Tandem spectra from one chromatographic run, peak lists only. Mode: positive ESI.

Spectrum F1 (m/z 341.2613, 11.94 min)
341.2640 <100>; 280.2644 <11>; 295.2153 <2>; 281.2694 <2>; 298.2588 <1>; 100.0256 <1>; 125.0940 <1>; 255.1682 <1>; 234.1604 <1>; 145.0694 <1>

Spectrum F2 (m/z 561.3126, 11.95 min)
308.2929 <100>; 559.5197 <100>; 561.3160 <97>; 559.1273 <40>; 280.2624 <22>; 326.3027 <21>; 559.3025 <20>; 559.3825 <20>; 294.2882 <16>; 197.0812 <14>

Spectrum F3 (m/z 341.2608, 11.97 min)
341.2649 <100>; 280.2624 <55>; 339.2260 <10>; 298.1588 <9>; 107.0867 <9>; 339.1722 <9>; 294.1718 <8>; 325.2276 <8>; 133.1001 <8>; 144.0373 <8>

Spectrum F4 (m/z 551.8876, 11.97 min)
355.0687 <100>; 223.0603 <58>; 299.0597 <49>; 371.1007 <36>; 225.0410 <30>; 117.0891 <24>; 281.0478 <22>; 285.0078 <20>; 266.9975 <17>; 356.0665 <14>

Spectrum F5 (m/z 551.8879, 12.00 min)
355.0679 <100>; 223.0616 <62>; 299.0606 <31>; 371.1008 <27>; 285.0063 <25>; 356.0700 <25>; 281.0490 <21>; 225.0409 <17>; 117.0889 <16>; 266.9973 <13>

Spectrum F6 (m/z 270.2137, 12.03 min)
225.1582 <100>; 168.0987 <46>; 140.1039 <22>; 226.1577 <21>; 226.1460 <20>; 207.1450 <18>; 98.0586 <14>; 167.1136 <8>; 169.0818 <7>; 168.1236 <6>

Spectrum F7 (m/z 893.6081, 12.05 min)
893.6177 <100>; 157.1198 <2>; 890.7469 <1>; 890.6766 <1>; 578.5176 <1>; 591.4962 <1>; 891.6660 <1>; 891.5833 <1>; 577.5178 <1>; 889.7570 <1>

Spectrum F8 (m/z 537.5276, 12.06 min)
282.2778 <100>; 283.2808 <21>; 299.3021 <16>; 281.2948 <14>; 355.0730 <4>; 285.0052 <4>; 267.0027 <3>; 223.0583 <3>; 300.3040 <2>; 299.0588 <2>

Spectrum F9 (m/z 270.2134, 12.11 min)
225.1574 <100>; 168.0998 <32>; 270.2100 <15>; 226.1581 <13>; 226.1457 <12>; 167.1150 <9>; 207.1417 <9>; 140.1068 <9>; 179.1153 <7>; 230.1355 <5>

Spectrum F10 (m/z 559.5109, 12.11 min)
559.5157 <100>; 517.2772 <5>; 308.2954 <5>; 223.0588 <3>; 518.2996 <2>; 280.2646 <2>; 298.2747 <2>; 479.2799 <2>; 499.2802 <2>; 357.0686 <2>

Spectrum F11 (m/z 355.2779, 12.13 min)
355.2802 <100>; 294.2772 <51>; 295.2841 <10>; 310.2132 <6>; 296.2874 <5>; 224.1247 <4>; 336.3172 <4>; 170.1771 <3>; 311.2002 <3>; 235.1230 <3>

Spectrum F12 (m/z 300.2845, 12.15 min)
282.2781 <100>; 283.2628 <77>; 95.0841 <16>; 284.2667 <16>; 109.1010 <11>; 163.1136 <5>; 239.2338 <4>; 239.1262 <4>; 123.0754 <4>; 121.1091 <4>

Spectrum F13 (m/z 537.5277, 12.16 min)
282.2776 <100>; 283.2806 <17>; 299.3045 <16>; 281.2927 <15>; 300.3024 <3>; 284.2828 <2>; 254.2432 <2>; 537.5305 <2>

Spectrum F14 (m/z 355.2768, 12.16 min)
294.2779 <100>; 355.2806 <63>; 295.2809 <18>; 310.2083 <4>; 97.1000 <3>; 296.2772 <2>; 163.1439 <2>; 121.1053 <2>

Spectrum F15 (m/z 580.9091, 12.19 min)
117.0896 <100>; 282.2781 <97>; 175.1292 <91>; 537.5381 <84>; 233.1732 <69>; 299.3058 <64>; 563.3795 <59>; 545.3672 <52>; 371.2335 <49>; 300.2882 <43>

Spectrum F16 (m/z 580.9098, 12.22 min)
117.0897 <100>; 282.2759 <85>; 299.3029 <79>; 537.5376 <47>; 233.1760 <44>; 175.1308 <32>; 186.1223 <30>; 389.2527 <29>; 291.2155 <28>; 115.0742 <21>

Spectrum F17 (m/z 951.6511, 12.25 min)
951.6604 <100>; 157.1211 <5>; 947.7022 <3>; 949.7200 <2>; 215.1618 <2>; 948.7114 <2>; 911.7224 <1>; 175.1263 <1>; 115.0703 <1>; 949.7742 <1>

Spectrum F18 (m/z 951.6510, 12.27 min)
951.6609 <100>; 157.1204 <2>; 947.7059 <2>; 948.7118 <2>; 215.1642 <1>; 949.7201 <1>; 889.5846 <1>; 158.1262 <1>; 948.5926 <1>; 949.4247 <1>

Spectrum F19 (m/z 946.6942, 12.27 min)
157.1205 <100>; 215.1648 <25>; 175.1290 <14>; 158.1238 <14>; 273.2042 <12>; 821.5236 <10>; 233.1686 <8>; 887.5503 <8>; 115.0752 <7>; 99.0806 <6>

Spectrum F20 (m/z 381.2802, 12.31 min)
381.2828 <100>; 336.2293 <84>; 291.1685 <39>; 234.1083 <26>; 279.1678 <24>; 263.1405 <14>; 336.1916 <13>; 337.2355 <13>; 293.1763 <12>; 112.0750 <12>

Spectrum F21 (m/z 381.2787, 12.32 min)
336.2277 <100>; 291.1678 <93>; 234.1109 <45>; 279.1661 <27>; 225.1603 <23>; 292.1666 <21>; 206.1195 <21>; 112.0727 <19>; 235.1189 <16>; 126.0885 <13>

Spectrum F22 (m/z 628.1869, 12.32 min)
355.0670 <100>; 223.0631 <43>; 356.0679 <40>; 299.0622 <37>; 281.0511 <34>; 225.0411 <31>; 266.9985 <26>; 285.0092 <21>; 341.0164 <20>; 359.0329 <20>

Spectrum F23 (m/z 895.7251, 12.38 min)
895.7320 <100>; 893.7145 <21>; 577.5228 <20>; 319.2214 <19>; 619.5532 <16>; 639.4999 <16>; 892.5958 <15>; 578.5255 <14>; 891.5821 <13>; 592.4923 <12>

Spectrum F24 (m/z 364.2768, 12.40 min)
364.2782 <100>; 282.2784 <75>; 283.2791 <12>; 115.0798 <5>; 133.0848 <5>; 292.2694 <5>; 304.2569 <4>; 319.1866 <4>; 331.1970 <4>; 209.1325 <4>

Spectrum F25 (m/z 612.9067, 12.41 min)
612.9149 <100>; 355.0690 <28>; 356.0656 <11>; 357.0680 <10>; 221.0815 <10>; 611.4029 <10>; 117.0911 <8>; 239.0896 <6>; 175.1345 <6>; 149.0422 <6>

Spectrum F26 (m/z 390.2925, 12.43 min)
390.2963 <100>; 308.2972 <40>; 149.0278 <11>; 225.0471 <6>; 372.3275 <5>; 282.2697 <5>; 266.1592 <5>; 132.9886 <5>; 152.9996 <5>; 283.2864 <5>

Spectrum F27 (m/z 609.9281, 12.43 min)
355.0705 <100>; 117.0885 <47>; 175.1297 <40>; 233.1716 <38>; 356.0673 <35>; 221.0834 <25>; 389.2484 <22>; 285.0054 <19>; 281.0496 <15>; 291.2160 <14>

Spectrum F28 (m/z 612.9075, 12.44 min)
612.9150 <100>; 355.0687 <29>; 356.0669 <12>; 117.0890 <7>; 611.3842 <6>; 357.0700 <6>; 223.0590 <6>; 285.0096 <5>; 239.0935 <4>; 221.0775 <4>

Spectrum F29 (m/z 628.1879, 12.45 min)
355.0682 <100>; 223.0611 <50>; 299.0605 <40>; 356.0705 <35>; 285.0078 <34>; 225.0415 <28>; 281.0481 <25>; 359.0275 <23>; 266.9969 <22>; 357.0674 <21>

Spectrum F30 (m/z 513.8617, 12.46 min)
157.1190 <100>; 499.2596 <98>; 511.3130 <56>; 493.2646 <49>; 429.2763 <42>; 353.2277 <41>; 295.1888 <37>; 371.2380 <34>; 505.3301 <34>; 252.1840 <30>

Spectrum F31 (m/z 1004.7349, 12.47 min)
157.1202 <100>; 215.1616 <54>; 273.2099 <20>; 233.1734 <17>; 158.1237 <17>; 175.1303 <12>; 961.5690 <12>; 99.0827 <12>; 115.0737 <9>; 331.2501 <7>

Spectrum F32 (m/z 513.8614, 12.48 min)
157.1203 <100>; 371.2330 <49>; 473.2675 <48>; 215.1623 <46>; 499.2554 <44>; 495.3153 <42>; 487.3421 <30>; 511.4087 <29>; 99.0761 <28>; 233.1718 <27>

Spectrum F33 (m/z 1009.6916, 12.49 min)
1009.7016 <100>; 157.1202 <5>; 216.1673 <3>; 1005.7711 <2>; 158.1197 <2>; 1006.7496 <1>; 215.1596 <1>; 117.0883 <1>; 175.1334 <1>; 1007.2861 <1>

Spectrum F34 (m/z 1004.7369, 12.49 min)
157.1196 <100>; 215.1637 <37>; 1004.7471 <36>; 158.1236 <13>; 233.1732 <12>; 117.0925 <11>; 175.1324 <11>; 99.0778 <11>; 273.2099 <10>; 159.1356 <8>

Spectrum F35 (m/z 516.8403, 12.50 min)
516.8472 <100>; 499.2590 <11>; 157.1197 <5>; 515.3155 <5>; 471.2822 <4>; 515.2668 <4>; 495.8200 <3>; 231.1144 <3>; 295.1803 <3>; 500.2521 <2>

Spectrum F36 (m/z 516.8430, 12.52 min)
516.8450 <100>; 499.2653 <13>; 514.3812 <6>; 136.0644 <6>; 505.3372 <6>; 481.2560 <5>; 515.3102 <5>; 473.3176 <5>; 515.2298 <5>; 473.2623 <5>

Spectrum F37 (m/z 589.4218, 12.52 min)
589.4249 <100>; 587.5566 <22>; 587.4070 <7>; 351.1941 <3>; 572.0413 <3>; 179.0690 <3>; 554.8748 <3>; 177.1155 <3>; 568.0337 <3>; 210.1165 <3>

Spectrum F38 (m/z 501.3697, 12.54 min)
501.3739 <100>; 461.2754 <3>; 283.2549 <2>; 499.2568 <2>; 499.3625 <2>; 411.2610 <1>; 119.0861 <1>; 105.0654 <1>; 294.2743 <1>; 300.2910 <1>

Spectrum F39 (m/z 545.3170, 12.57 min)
545.3233 <100>; 193.0110 <6>; 305.1335 <5>; 336.2822 <5>; 257.0791 <4>; 337.2910 <3>; 197.0744 <3>; 231.0878 <2>; 325.1448 <2>; 291.1878 <2>

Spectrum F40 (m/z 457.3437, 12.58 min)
457.3499 <100>; 455.3309 <11>; 256.1273 <8>; 193.1288 <7>; 202.0905 <7>; 137.0297 <5>; 112.0849 <5>; 389.2180 <5>; 269.2323 <5>; 437.7061 <5>

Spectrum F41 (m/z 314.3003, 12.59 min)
296.2936 <100>; 297.2806 <95>; 95.0844 <18>; 109.0956 <16>; 182.1159 <13>; 112.0709 <9>; 312.1823 <9>; 192.0983 <8>; 96.0809 <8>; 180.0682 <8>

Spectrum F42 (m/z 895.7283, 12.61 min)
895.7355 <100>; 319.2245 <35>; 613.4666 <17>; 577.5127 <11>; 579.5350 <9>; 893.6118 <9>; 639.4954 <8>; 614.4877 <7>; 893.7938 <7>; 892.6099 <7>

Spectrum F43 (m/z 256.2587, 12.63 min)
256.2605 <100>; 212.1274 <29>; 210.1132 <21>; 158.1546 <11>; 138.0880 <9>; 155.0590 <8>; 136.0726 <8>; 103.0961 <7>; 213.1284 <6>; 97.0615 <5>

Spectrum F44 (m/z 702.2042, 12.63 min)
355.0705 <100>; 359.0259 <62>; 699.5711 <46>; 356.0708 <41>; 223.0627 <41>; 299.0605 <36>; 700.5887 <31>; 357.0648 <26>; 341.0144 <26>; 285.0064 <22>

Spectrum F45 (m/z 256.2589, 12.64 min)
256.2617 <100>; 212.1249 <12>; 102.0886 <9>; 130.1215 <5>; 210.1105 <4>; 200.1961 <3>; 116.1056 <3>; 158.1529 <3>; 166.1273 <3>; 213.1323 <2>

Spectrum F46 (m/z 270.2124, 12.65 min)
225.1581 <100>; 168.0989 <33>; 226.1598 <21>; 140.1048 <16>; 167.1143 <15>; 207.1455 <14>; 126.0929 <7>; 150.0891 <6>; 224.1225 <6>; 169.0846 <5>

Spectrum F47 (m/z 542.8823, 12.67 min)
157.1214 <100>; 429.2780 <69>; 197.0779 <64>; 505.3284 <61>; 499.2693 <49>; 175.1316 <36>; 121.0998 <35>; 206.0359 <33>; 215.1607 <32>; 371.2415 <32>

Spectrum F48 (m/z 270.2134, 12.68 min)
225.1575 <100>; 168.0977 <32>; 207.1478 <25>; 226.1517 <21>; 270.2150 <19>; 167.1173 <14>; 98.0589 <13>; 179.1144 <12>; 140.1055 <8>; 169.0799 <8>

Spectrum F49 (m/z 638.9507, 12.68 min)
175.1278 <100>; 233.1729 <80>; 117.0912 <66>; 389.2485 <35>; 186.1231 <34>; 447.2979 <34>; 291.2120 <32>; 215.1623 <29>; 487.3223 <29>; 115.0750 <28>

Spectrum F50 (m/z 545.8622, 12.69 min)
545.8662 <100>; 197.0787 <10>; 115.0760 <4>; 157.1178 <4>; 429.2853 <4>; 305.1321 <2>; 258.0856 <2>; 543.3784 <2>; 524.3392 <2>; 371.2290 <2>

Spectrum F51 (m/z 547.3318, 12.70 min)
545.3663 <100>; 547.3381 <50>; 524.3352 <4>; 257.0772 <3>

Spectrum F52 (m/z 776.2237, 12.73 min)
355.0682 <100>; 299.0620 <44>; 223.0631 <37>; 356.0673 <34>; 285.0076 <30>; 429.0865 <28>; 359.0264 <24>; 357.0681 <23>; 371.0991 <23>; 281.0484 <23>

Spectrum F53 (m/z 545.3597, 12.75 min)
545.3668 <100>; 543.4272 <4>; 157.1119 <3>; 543.3878 <3>; 479.2293 <3>; 183.0654 <3>; 221.1514 <2>; 305.7064 <2>; 470.3141 <2>; 234.1095 <2>

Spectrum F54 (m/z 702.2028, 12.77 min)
355.0663 <100>; 299.0596 <49>; 223.0603 <47>; 356.0704 <36>; 341.0160 <30>; 285.0124 <26>; 699.5734 <25>; 371.0962 <25>; 429.0875 <25>; 359.0244 <24>

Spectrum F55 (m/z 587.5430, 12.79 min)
587.5484 <100>; 511.8112 <6>; 584.2725 <6>; 450.3092 <5>; 558.0024 <5>; 475.1866 <4>; 477.2932 <4>; 171.0808 <4>; 525.3645 <4>; 121.0601 <4>

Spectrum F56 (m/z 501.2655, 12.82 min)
501.2708 <100>; 206.0368 <8>; 499.2444 <6>; 455.2124 <5>; 459.3610 <5>; 457.2782 <5>; 443.3427 <5>; 211.0206 <5>; 499.4512 <5>; 455.4440 <4>

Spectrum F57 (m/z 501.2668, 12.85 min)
501.2689 <100>; 499.2568 <5>; 206.0393 <5>; 472.2636 <4>; 133.0220 <4>; 457.3107 <4>; 499.2945 <3>; 498.3920 <3>; 459.2580 <3>; 436.2297 <3>

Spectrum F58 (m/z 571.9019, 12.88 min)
157.1195 <100>; 215.1646 <54>; 166.0901 <35>; 447.3106 <33>; 429.2958 <32>; 217.1231 <31>; 283.2861 <29>; 469.3189 <29>; 353.2337 <26>; 554.8735 <26>

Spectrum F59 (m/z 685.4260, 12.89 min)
685.4360 <100>; 683.4539 <4>; 497.2618 <3>; 496.2631 <2>; 233.1716 <2>; 553.3259 <2>; 117.0909 <2>; 609.4042 <2>; 447.2982 <2>; 683.7533 <2>

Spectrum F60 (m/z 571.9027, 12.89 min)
157.1214 <100>; 429.2775 <40>; 487.3217 <28>; 511.1503 <27>; 353.2303 <25>; 371.2435 <24>; 545.3666 <23>; 140.0022 <21>; 553.3718 <21>; 235.1578 <21>

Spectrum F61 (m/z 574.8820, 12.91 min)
574.8882 <100>; 157.1214 <11>; 573.3628 <5>; 539.2580 <5>; 553.3564 <4>; 197.1118 <4>; 215.1576 <4>; 115.0708 <3>; 123.0770 <3>; 429.2812 <2>

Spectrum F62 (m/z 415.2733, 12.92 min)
415.2789 <100>; 381.2881 <45>; 413.2851 <29>; 291.1670 <21>; 382.2929 <21>; 225.1556 <13>; 293.2512 <10>; 185.0007 <10>; 335.2691 <9>; 336.2288 <9>

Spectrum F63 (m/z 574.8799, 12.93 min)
429.2765 <100>; 371.2434 <77>; 572.4310 <73>; 537.3321 <68>; 539.3274 <67>; 159.1132 <64>; 527.3445 <56>; 100.0808 <54>; 285.0038 <53>; 215.1597 <52>

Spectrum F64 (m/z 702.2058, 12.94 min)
355.0683 <100>; 299.0598 <55>; 223.0625 <45>; 285.0091 <41>; 359.0254 <35>; 356.0693 <34>; 341.0168 <29>; 281.0477 <24>; 225.0415 <24>; 429.0858 <22>

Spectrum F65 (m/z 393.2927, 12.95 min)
149.0231 <100>; 150.0214 <26>; 348.2331 <8>; 151.0311 <7>; 225.0702 <7>; 347.2557 <6>; 95.0890 <6>; 167.0336 <6>; 350.2230 <6>; 201.1616 <6>

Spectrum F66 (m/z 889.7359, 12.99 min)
889.7447 <100>; 339.2505 <17>; 577.5225 <12>; 634.5168 <9>; 496.3264 <9>; 591.4947 <9>; 447.2882 <8>; 591.5239 <8>; 618.5166 <7>; 633.4913 <7>

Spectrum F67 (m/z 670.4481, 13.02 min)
670.4540 <100>; 175.1303 <8>; 117.0907 <5>; 233.1765 <5>; 186.1181 <4>; 331.2056 <3>; 215.1436 <3>; 389.2536 <2>; 291.2159 <2>; 234.1806 <2>

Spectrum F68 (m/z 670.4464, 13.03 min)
670.4537 <100>; 117.0887 <6>; 175.1332 <5>; 186.1233 <3>; 447.2910 <3>; 233.1770 <3>; 314.2012 <3>; 157.1041 <2>; 389.2566 <2>; 505.3232 <2>

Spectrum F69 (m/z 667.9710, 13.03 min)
117.0892 <100>; 233.1710 <54>; 389.2545 <52>; 175.1307 <51>; 291.2112 <39>; 234.1761 <33>; 371.2520 <25>; 545.3574 <25>; 665.4343 <25>; 177.1100 <25>

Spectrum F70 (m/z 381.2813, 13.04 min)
381.2832 <100>; 336.2260 <69>; 291.1644 <37>; 112.0729 <15>; 292.1737 <14>; 322.2112 <14>; 164.1051 <13>; 165.0764 <13>; 234.1115 <12>; 379.1662 <12>

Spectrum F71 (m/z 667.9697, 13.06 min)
291.2119 <100>; 175.1280 <73>; 233.1734 <73>; 117.0907 <73>; 186.1197 <60>; 505.3254 <48>; 234.1748 <44>; 447.2887 <32>; 390.2601 <29>; 603.4067 <29>

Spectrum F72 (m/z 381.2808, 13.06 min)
381.2851 <100>; 291.1717 <89>; 336.2220 <43>; 279.1664 <26>; 234.1087 <19>; 379.2487 <18>; 206.1166 <13>; 236.1260 <12>; 225.1598 <11>; 180.1044 <10>

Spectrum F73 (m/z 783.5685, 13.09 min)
781.1948 <100>; 781.5389 <47>; 173.1515 <43>; 115.1115 <40>; 117.0898 <40>; 231.1942 <27>; 174.1577 <27>; 255.1479 <24>; 175.1249 <23>; 747.6097 <23>

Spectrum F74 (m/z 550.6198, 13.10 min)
550.6270 <100>; 161.1317 <9>; 298.3375 <8>; 548.5104 <6>; 243.1593 <5>; 283.2815 <5>; 285.0168 <5>; 103.0469 <5>; 324.3123 <5>; 285.8889 <4>

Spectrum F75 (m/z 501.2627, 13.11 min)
499.2970 <100>; 206.0498 <46>; 457.2778 <44>; 459.3585 <34>; 227.0191 <26>; 472.2492 <25>; 483.2647 <25>; 237.1102 <25>; 291.1642 <25>; 193.0114 <23>

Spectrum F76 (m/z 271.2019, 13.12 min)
225.1577 <100>; 168.0992 <48>; 207.1471 <19>; 140.1047 <18>; 226.1452 <15>; 167.1163 <12>; 126.0933 <9>; 169.0876 <7>; 98.0577 <4>; 179.1068 <4>

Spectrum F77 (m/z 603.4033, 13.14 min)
603.4069 <100>; 157.1187 <7>; 601.4547 <5>; 601.5394 <3>; 411.2756 <3>; 429.2723 <3>; 487.3279 <3>; 313.1977 <2>; 136.1257 <2>; 206.1299 <2>

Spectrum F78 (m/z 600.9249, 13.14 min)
157.1171 <100>; 371.2386 <82>; 353.2242 <67>; 429.2833 <66>; 177.1089 <60>; 487.3146 <54>; 216.1666 <52>; 546.3695 <46>; 183.1272 <39>; 235.1551 <38>

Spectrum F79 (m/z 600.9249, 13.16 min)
157.1183 <100>; 215.1630 <56>; 353.2292 <22>; 158.1193 <19>; 331.2463 <15>; 461.2748 <15>; 389.2389 <13>; 206.1385 <12>; 371.2393 <12>; 117.0868 <12>

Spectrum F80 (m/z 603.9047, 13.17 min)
603.9102 <100>; 157.1186 <6>; 582.8708 <3>; 353.2199 <2>; 115.0780 <2>; 99.0788 <2>; 215.1635 <2>; 487.3252 <2>; 527.3593 <2>; 158.0882 <2>

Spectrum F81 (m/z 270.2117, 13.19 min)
225.1575 <100>; 168.0994 <36>; 167.1150 <33>; 140.1071 <23>; 270.2155 <21>; 207.1461 <18>; 226.1430 <13>; 169.0841 <11>; 126.0895 <10>; 98.0583 <8>

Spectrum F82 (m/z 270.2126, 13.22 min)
225.1575 <100>; 168.0985 <24>; 226.1489 <14>; 167.1154 <11>; 98.0593 <8>; 207.1453 <8>; 126.0886 <7>; 140.1041 <6>; 169.0825 <6>; 169.1014 <5>

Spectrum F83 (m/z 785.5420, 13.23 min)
785.5531 <100>; 177.1082 <44>; 782.1897 <32>; 783.5825 <26>; 783.1793 <24>; 782.5402 <23>; 117.0875 <21>; 173.1560 <19>; 133.0821 <18>; 197.0768 <15>

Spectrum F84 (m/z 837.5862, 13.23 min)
837.5898 <100>; 157.1174 <5>; 101.0568 <5>; 285.0103 <5>; 409.7842 <4>; 621.4115 <4>; 111.0818 <4>; 810.5543 <4>; 149.0444 <4>; 802.6022 <3>

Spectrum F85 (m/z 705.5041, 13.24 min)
705.5093 <100>; 621.4099 <5>; 225.0557 <4>; 355.0652 <4>; 357.0673 <4>; 313.1951 <4>; 223.0603 <3>; 360.0202 <3>; 117.0902 <3>; 679.4517 <3>

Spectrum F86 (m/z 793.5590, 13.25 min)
793.5627 <100>; 791.4854 <11>; 791.5402 <8>; 765.5132 <3>; 133.0808 <3>; 151.0615 <3>; 789.0642 <3>; 513.3060 <3>; 186.1372 <3>; 225.0478 <3>

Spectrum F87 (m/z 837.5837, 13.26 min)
837.5884 <100>; 833.8972 <6>; 203.1225 <6>; 207.1314 <6>; 641.4455 <5>; 115.0729 <5>; 679.4694 <5>; 313.9884 <5>; 312.9830 <5>; 835.5626 <4>

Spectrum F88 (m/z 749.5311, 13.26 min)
749.5366 <100>; 747.3386 <8>; 747.5098 <6>; 633.4302 <4>; 197.0833 <4>; 457.7707 <3>; 747.4589 <3>; 257.0155 <3>; 659.2833 <3>; 727.1807 <3>

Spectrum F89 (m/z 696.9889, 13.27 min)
175.1329 <100>; 233.1718 <80>; 117.0899 <68>; 505.3416 <48>; 621.4180 <42>; 679.4685 <35>; 447.2842 <31>; 409.2653 <28>; 311.2895 <27>; 695.4637 <24>

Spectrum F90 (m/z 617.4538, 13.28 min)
617.4573 <100>; 615.4429 <11>; 615.5709 <7>; 401.2180 <4>; 409.2411 <4>; 151.0885 <4>; 166.0920 <3>; 95.0472 <3>; 291.2151 <3>; 245.0710 <3>

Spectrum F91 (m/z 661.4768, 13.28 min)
661.4838 <100>; 659.4604 <10>; 239.0776 <6>; 339.1844 <6>; 440.2686 <6>; 505.3241 <6>; 526.3426 <5>; 117.0876 <5>; 467.3069 <5>; 102.1270 <5>

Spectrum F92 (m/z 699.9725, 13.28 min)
699.9804 <100>; 233.1714 <7>; 117.0885 <7>; 311.2922 <6>; 698.4551 <5>; 355.0703 <5>; 223.0618 <5>; 696.9691 <4>; 313.1995 <4>; 633.4235 <4>

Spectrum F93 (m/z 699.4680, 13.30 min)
699.4742 <100>; 175.1297 <8>; 233.1763 <8>; 186.1223 <6>; 291.2143 <5>; 355.0680 <4>; 117.0848 <4>; 696.9519 <4>; 697.2090 <4>; 313.1877 <4>

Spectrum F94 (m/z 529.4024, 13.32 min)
529.4036 <100>; 527.3922 <32>; 445.2963 <5>; 407.2651 <5>; 513.4805 <5>; 274.1196 <5>; 317.2195 <5>; 526.3861 <5>; 423.3331 <5>; 415.2718 <5>

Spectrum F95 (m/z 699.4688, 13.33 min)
699.4771 <100>; 175.1291 <11>; 117.0900 <6>; 115.0755 <4>; 233.1756 <4>; 313.1919 <4>; 697.3413 <3>; 291.2086 <3>; 696.4469 <3>; 281.0486 <3>

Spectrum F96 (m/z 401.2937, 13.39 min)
401.2993 <100>; 212.9739 <7>; 399.1922 <7>; 197.0776 <6>; 275.1607 <6>; 163.1143 <6>; 157.0084 <6>

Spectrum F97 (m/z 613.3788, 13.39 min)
613.3839 <100>; 611.0717 <11>; 193.1248 <7>; 610.5461 <7>; 148.1196 <7>; 96.0907 <6>; 342.9892 <6>; 310.3012 <6>; 197.0778 <6>; 99.0618 <6>

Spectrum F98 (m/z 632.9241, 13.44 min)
632.9325 <100>; 157.1186 <6>; 206.1359 <5>; 599.4651 <4>; 255.1500 <3>; 124.0816 <3>; 355.0662 <3>; 372.2366 <3>; 177.1182 <2>; 371.2368 <2>

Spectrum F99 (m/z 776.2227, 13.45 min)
355.0683 <100>; 299.0616 <37>; 371.1010 <33>; 359.0278 <27>; 429.0887 <24>; 223.0632 <23>; 356.0696 <21>; 341.0164 <20>; 285.0102 <19>; 281.0481 <18>

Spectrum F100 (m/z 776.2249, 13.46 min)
355.0687 <100>; 299.0605 <34>; 356.0695 <34>; 223.0613 <30>; 359.0285 <29>; 429.0866 <28>; 281.0517 <26>; 371.1012 <24>; 357.0668 <22>; 285.0085 <19>

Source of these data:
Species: Pseudoalteromonas sp. with Candida albicans
Mass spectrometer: maXis
Strain: CO348
Medium: M1 agar
Treatment: co-culture with Candida albicans
Extract: ethyl acetate
Study: Pseudoalteromonas sp. genome mining.
Keywords: Pseudoalteromonas PKS NRPS
